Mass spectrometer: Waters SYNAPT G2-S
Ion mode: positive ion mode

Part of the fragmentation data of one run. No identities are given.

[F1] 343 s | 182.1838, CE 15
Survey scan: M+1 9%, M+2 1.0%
182.183 (999)
83.079 (150)
100.104 (125)
118.107 (48)
165.091 (46)
129.057 (43)
112.014 (36)
167.147 (29)
166.068 (23)
165.061 (22)

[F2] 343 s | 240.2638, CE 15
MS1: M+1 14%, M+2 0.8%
240.264 (999)
103.049 (186)
195.014 (108)
211.047 (77)
91.048 (65)
159.853 (41)

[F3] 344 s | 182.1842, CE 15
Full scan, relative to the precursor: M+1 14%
182.184 (999)
100.102 (169)
100.106 (65)
83.079 (45)
112.104 (37)
151.050 (34)
132.989 (28)
126.952 (27)
161.089 (23)
141.063 (22)
98.964 (22)
103.880 (17)

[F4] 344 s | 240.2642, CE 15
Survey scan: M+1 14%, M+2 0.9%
240.264 (999)
169.045 (56)
186.040 (42)
175.092 (25)
222.168 (25)
96.075 (23)
164.980 (23)
185.973 (19)
165.062 (16)
94.066 (15)
181.083 (15)

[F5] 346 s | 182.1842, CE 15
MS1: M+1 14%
182.183 (999)
100.107 (156)
83.078 (148)
115.046 (63)
178.066 (54)
73.946 (47)
153.039 (47)
137.100 (43)
55.045 (34)
110.097 (30)
102.959 (30)
122.973 (27)
126.038 (27)
153.111 (25)

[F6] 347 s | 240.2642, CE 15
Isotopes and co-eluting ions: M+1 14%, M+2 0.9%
240.264 (999)
212.021 (38)
220.949 (23)
179.078 (21)
186.059 (21)
171.070 (20)
200.195 (19)
119.041 (14)
140.962 (14)
199.106 (14)
110.092 (12)

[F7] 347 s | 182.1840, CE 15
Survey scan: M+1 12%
182.184 (999)
100.106 (106)
83.077 (47)
165.097 (36)
85.083 (22)
98.967 (20)
82.959 (20)
137.097 (18)
153.064 (17)

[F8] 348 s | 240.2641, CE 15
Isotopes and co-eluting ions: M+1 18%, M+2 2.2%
240.263 (999)
154.152 (48)
223.036 (30)
71.065 (29)
207.105 (24)
91.047 (23)

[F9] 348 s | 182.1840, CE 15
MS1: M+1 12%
182.184 (999)
100.104 (189)
165.094 (108)
137.102 (87)
84.083 (66)
137.087 (49)
98.967 (43)
140.033 (31)
55.046 (27)
105.953 (24)
137.098 (17)

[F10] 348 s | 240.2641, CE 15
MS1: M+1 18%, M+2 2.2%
240.265 (999)
91.048 (122)
213.032 (92)
154.039 (88)
98.970 (52)
171.097 (51)
107.082 (49)
184.026 (49)
154.058 (47)
156.074 (45)
142.153 (37)
199.066 (30)
181.096 (28)

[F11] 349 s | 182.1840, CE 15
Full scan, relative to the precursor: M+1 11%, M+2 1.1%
182.184 (999)
100.103 (159)
83.078 (87)
153.190 (81)
137.099 (65)
137.066 (52)
99.106 (39)
128.056 (35)
167.064 (27)

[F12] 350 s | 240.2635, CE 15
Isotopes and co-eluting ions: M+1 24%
240.265 (999)
192.891 (54)
183.110 (47)
130.991 (42)
140.139 (39)
212.111 (37)
138.817 (32)
154.068 (26)
187.982 (25)
154.052 (24)
224.137 (24)
112.104 (23)
145.082 (22)
208.229 (20)
111.044 (19)
226.041 (19)
156.074 (16)

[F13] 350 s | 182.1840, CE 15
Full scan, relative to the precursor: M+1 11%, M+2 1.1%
182.185 (999)
100.105 (161)
83.079 (112)
105.945 (76)
165.095 (55)
97.945 (40)
140.072 (32)
64.049 (30)

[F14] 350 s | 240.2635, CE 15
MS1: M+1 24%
240.262 (999)
240.267 (695)
111.086 (159)
84.072 (144)
98.053 (133)
168.071 (121)
227.105 (100)
129.975 (95)
118.956 (67)
185.102 (59)
137.100 (56)
106.897 (49)
151.979 (49)
98.070 (46)
98.967 (44)
172.069 (39)
178.090 (39)

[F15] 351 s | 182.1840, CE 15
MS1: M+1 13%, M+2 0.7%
182.184 (999)
100.105 (324)
83.079 (258)
109.067 (69)
101.108 (60)
155.110 (51)
152.056 (49)
122.076 (45)
128.025 (39)
98.966 (36)
131.004 (36)
56.899 (30)
150.030 (21)

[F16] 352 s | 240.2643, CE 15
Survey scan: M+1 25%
240.263 (999)
128.901 (127)
228.131 (49)
125.054 (42)
147.964 (42)
197.039 (35)
207.808 (30)
128.054 (25)
129.064 (25)
200.050 (24)
200.135 (24)
109.069 (22)

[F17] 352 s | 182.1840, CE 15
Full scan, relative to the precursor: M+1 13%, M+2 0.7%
182.183 (999)
83.078 (174)
100.107 (73)
100.101 (56)
167.074 (19)

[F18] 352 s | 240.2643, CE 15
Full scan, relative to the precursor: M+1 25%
240.263 (999)
133.071 (62)
57.930 (55)
84.073 (52)
196.070 (51)
186.092 (44)
140.963 (42)
190.993 (41)
228.091 (41)
222.162 (36)
183.072 (33)
225.110 (23)
101.942 (20)
124.983 (18)

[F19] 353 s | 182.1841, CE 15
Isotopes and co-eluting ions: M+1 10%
182.183 (999)
55.048 (122)
83.079 (109)
136.028 (85)
83.052 (65)
128.056 (52)
99.993 (50)
142.074 (48)
104.863 (45)
100.103 (43)

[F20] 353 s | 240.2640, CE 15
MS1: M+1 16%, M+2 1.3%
240.262 (999)
240.267 (713)
227.126 (108)
112.103 (107)
187.119 (101)
97.070 (82)
206.049 (49)
193.859 (48)
158.063 (47)
112.074 (43)
225.027 (42)
145.093 (40)
183.111 (30)
165.997 (29)
166.056 (26)
123.083 (23)
125.002 (22)
211.990 (22)
69.064 (18)
84.070 (18)
225.200 (18)
99.085 (17)

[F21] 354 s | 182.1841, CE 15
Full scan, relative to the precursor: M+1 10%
182.184 (999)
100.103 (186)
83.078 (127)
98.968 (83)
154.108 (79)
135.050 (70)
129.066 (38)
137.100 (28)
165.021 (21)
95.051 (20)

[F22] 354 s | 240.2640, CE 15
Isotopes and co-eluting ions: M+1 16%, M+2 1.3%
240.264 (999)
119.043 (49)
140.958 (42)
195.095 (40)
173.066 (35)
158.006 (34)
184.023 (34)
193.998 (33)
84.072 (31)
169.078 (31)
115.048 (28)
92.043 (27)
168.130 (25)
130.136 (24)
209.211 (22)
213.034 (22)
223.217 (21)
162.924 (19)
157.163 (18)
158.967 (16)

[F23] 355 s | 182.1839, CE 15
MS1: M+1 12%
182.184 (999)
100.104 (169)
79.900 (114)
158.105 (30)
166.099 (30)
65.898 (27)
155.923 (27)
83.078 (24)
122.973 (22)

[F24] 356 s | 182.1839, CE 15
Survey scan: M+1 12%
182.185 (999)
83.078 (92)
137.102 (81)
101.108 (54)
155.076 (34)
82.992 (22)
129.894 (18)

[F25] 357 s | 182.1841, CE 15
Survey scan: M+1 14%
182.185 (999)
83.075 (372)
144.818 (131)
100.105 (127)
141.060 (103)
56.050 (82)
142.031 (80)
83.003 (58)
84.080 (47)
55.045 (43)

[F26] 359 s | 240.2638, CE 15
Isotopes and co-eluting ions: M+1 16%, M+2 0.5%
240.264 (999)
201.061 (125)
122.086 (103)
132.041 (90)
84.073 (68)
128.027 (60)
158.973 (59)
177.128 (59)
97.094 (34)
140.963 (27)
146.082 (24)
238.248 (24)
171.175 (23)
206.126 (23)

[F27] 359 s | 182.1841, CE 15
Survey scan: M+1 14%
182.184 (999)
100.102 (142)
82.990 (59)
166.980 (39)
171.108 (33)
165.093 (31)

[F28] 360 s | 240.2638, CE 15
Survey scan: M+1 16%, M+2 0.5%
240.264 (999)
221.162 (68)
180.167 (47)
112.102 (43)
199.022 (42)
157.095 (33)
196.126 (31)
78.026 (28)
142.055 (27)
79.037 (16)

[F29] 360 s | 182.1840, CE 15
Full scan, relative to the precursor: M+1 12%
182.185 (999)
83.079 (94)
168.063 (66)
101.966 (61)
82.044 (48)
102.962 (33)
100.107 (32)
141.064 (32)
101.107 (31)
100.102 (30)

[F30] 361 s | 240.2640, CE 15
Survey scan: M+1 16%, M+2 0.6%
240.262 (999)
116.044 (68)
142.045 (64)
138.947 (49)
226.217 (47)
198.183 (40)
213.031 (40)
